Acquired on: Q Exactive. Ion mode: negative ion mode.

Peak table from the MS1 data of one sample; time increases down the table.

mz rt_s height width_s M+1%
402.996 728 2.7e5 18 13
261.073 728 7.8e4 15 -
247.058 728 7.6e4 11 -
408.023 728 5.8e4 8 -
392.905 730 6.2e4 20 -
709.120 730 5.7e4 25 -
88.967 730 4.7e4 5 -
542.928 730 3.8e4 11 -
409.044 731 5.1e5 14 12
493.947 731 1.1e5 11 37
564.954 731 4.7e4 15 27
275.093 731 4.2e4 12 -
391.034 732 5.0e5 17 14
339.056 732 4.0e5 12 8
336.051 732 3.4e5 12 11
205.000 732 3.2e5 18 6
304.983 732 3.1e5 9 -
442.018 732 2.1e5 18 -
408.048 732 1.3e5 14 -
252.961 732 9.1e4 15 -
272.042 732 8.7e4 11 9
389.986 732 6.9e4 22 -
158.926 732 5.0e4 28 -
303.037 732 4.1e4 17 -
208.938 732 4.0e4 12 -
390.038 733 1.3e5 18 -
272.993 733 4.8e4 9 -
138.971 733 1.8e5 11 -
362.085 733 1.4e5 17 -
217.036 733 1.3e5 18 -
252.463 733 1.2e5 18 13
272.089 733 5.1e4 14 -
388.967 733 4.9e4 23 -
194.928 735 9.6e4 9 -
118.942 735 9.0e4 17 -
293.052 736 1.5e5 17 -
526.912 736 7.6e4 17 30
463.005 736 5.9e4 8 -
562.987 736 4.7e4 20 35
602.913 736 4.5e4 14 -
174.041 736 2.5e5 17 -
216.910 736 6.0e4 11 -
602.901 736 5.3e4 13 -
246.026 737 5.6e4 12 -
220.179 738 4.0e4 11 -
365.038 739 4.0e5 17 13
191.011 739 1.5e5 9 -
290.968 739 1.4e5 14 -
371.976 739 8.2e4 19 -
191.088 739 7.8e4 6 -
375.039 740 8.4e4 15 -
372.972 741 3.8e5 18 14
191.027 741 2.4e5 5 -
191.029 741 2.0e5 6 -
293.998 742 1.2e5 18 -
338.990 743 3.2e5 25 8
212.990 744 2.0e5 15 -
191.011 744 1.8e5 6 -
504.947 744 8.7e4 20 -
213.002 744 7.0e4 18 -
217.017 744 5.4e4 17 -
190.949 745 1.1e5 8 -
231.000 745 4.0e4 7 -
450.949 747 5.4e4 6 -
193.024 747 3.5e5 22 -
191.030 747 1.5e5 11 -
191.027 747 1.3e5 8 -
112.012 747 1.1e5 25 -
277.021 747 3.9e4 16 -
251.470 748 4.7e5 20 -
525.927 748 5.9e4 20 -
604.072 750 1.5e5 14 25
191.013 750 1.1e5 8 -
378.050 750 3.9e4 14 -
453.089 750 3.8e4 21 -
503.946 751 3.0e5 20 -
354.062 751 5.1e4 11 -
87.009 752 4.6e5 94 -
205.036 752 9.5e4 17 -
402.012 752 9.3e4 19 15
190.951 752 7.3e4 12 -
78.959 752 5.9e4 14 -
252.469 752 5.5e4 15 -
251.971 753 1.0e5 17 -
359.044 753 5.0e4 3 -
175.086 753 4.5e4 9 -
505.949 753 3.9e4 15 -
175.017 755 8.8e4 12 -
321.047 755 5.4e4 60 -
382.040 755 4.7e4 24 -
278.999 755 4.4e4 29 -
277.057 755 4.1e4 22 -
305.052 756 1.1e5 39 -
381.049 756 4.6e5 13 12
186.041 756 4.2e5 23 -
110.025 756 3.5e5 6 -
333.047 756 2.2e5 24 -
337.042 756 1.7e5 11 11
363.039 756 1.6e5 15 -
367.053 756 1.6e5 50 -
380.053 756 1.1e5 14 -
385.064 756 7.8e4 46 19
174.964 756 6.7e4 25 -
138.985 756 5.1e4 66 -
362.043 756 4.1e4 12 -
259.010 756 3.7e4 20 -
344.979 757 4.8e4 19 -
175.018 758 8.9e4 22 -
159.067 758 3.9e4 165 -
268.992 759 1.5e5 17 12
495.027 759 8.6e4 10 26
175.032 759 5.9e4 6 -
175.087 759 5.3e4 12 -
290.975 760 7.1e4 15 -
286.069 760 5.4e4 12 -
304.079 761 2.8e5 12 11
517.010 761 4.9e4 11 -
318.084 761 4.7e4 20 -
268.980 761 4.2e4 12 -
291.036 761 3.7e4 37 -
197.007 762 1.7e5 19 -
175.015 762 4.7e4 36 -
85.030 765 2.9e5 63 -
263.041 765 8.0e4 16 -
174.018 765 6.0e4 22 -
346.079 765 3.9e4 14 -
319.032 767 3.4e5 24 13
349.042 767 7.0e4 15 -
142.999 767 1.5e5 136 -
422.089 769 8.3e4 12 20
78.959 769 4.0e4 9 -
212.021 770 9.6e4 121 -
318.048 770 5.0e4 34 -
355.051 770 4.0e4 16 -
233.031 771 1.1e5 20 -
461.059 771 5.0e4 20 -
130.023 772 9.5e4 134 -
175.019 772 6.2e4 6 -
175.033 772 4.9e4 6 -
351.058 773 1.1e5 25 -
326.044 777 6.9e4 12 -
330.048 779 2.8e5 34 13
344.027 781 8.1e4 16 -
376.053 781 4.0e4 26 -
337.042 784 9.7e4 16 -
78.959 784 4.2e4 16 -
356.977 787 3.9e4 48 -
271.974 788 3.8e4 23 -
78.959 789 4.3e4 5 -
220.179 789 3.8e4 14 -
522.988 790 1.3e5 21 33
271.473 792 2.0e5 20 -
565.935 792 1.2e5 22 23
442.018 792 6.6e4 29 19
559.933 792 3.7e4 16 -
579.030 793 1.7e5 14 18
545.951 793 1.0e5 22 -
361.042 793 4.2e5 14 13
78.959 793 4.9e4 16 -
237.872 793 4.4e4 20 -
320.027 793 4.3e4 11 -
465.095 795 5.0e4 11 -
234.873 795 4.8e4 17 -
238.871 796 5.1e4 23 -
141.020 796 4.8e4 26 -
74.994 796 3.9e4 88 -
349.043 798 4.7e5 17 13
312.037 798 1.4e5 19 -
518.080 798 7.5e4 18 24
240.871 800 6.8e4 26 -
90.972 801 6.4e4 364 -
231.015 801 5.7e4 17 -
159.030 801 5.2e4 17 -
388.946 803 3.9e4 39 -
226.997 804 5.0e4 37 -
245.031 804 4.4e4 16 -
228.933 805 4.8e4 32 -
300.037 805 4.8e4 42 -
346.043 809 5.4e4 17 -
166.999 809 5.0e4 20 -
208.977 809 4.3e4 16 -
190.036 809 3.8e4 183 -
347.027 814 3.1e5 23 14
105.020 817 2.2e5 60 -
153.113 817 2.1e5 19 -
134.048 817 5.2e4 11 -
162.961 818 8.7e4 65 -
145.099 818 5.9e4 20 -
298.914 818 5.1e4 64 -
251.016 818 4.6e4 23 -
232.925 820 8.7e4 30 -
254.016 820 7.7e4 70 -
293.177 824 9.8e4 355 -
370.956 829 9.7e4 14 13
134.048 829 4.7e4 17 -
292.979 830 8.5e4 17 -
71.014 831 2.4e5 124 -
331.032 831 7.1e4 28 -
337.042 832 8.1e4 13 15
319.032 832 1.6e5 17 26
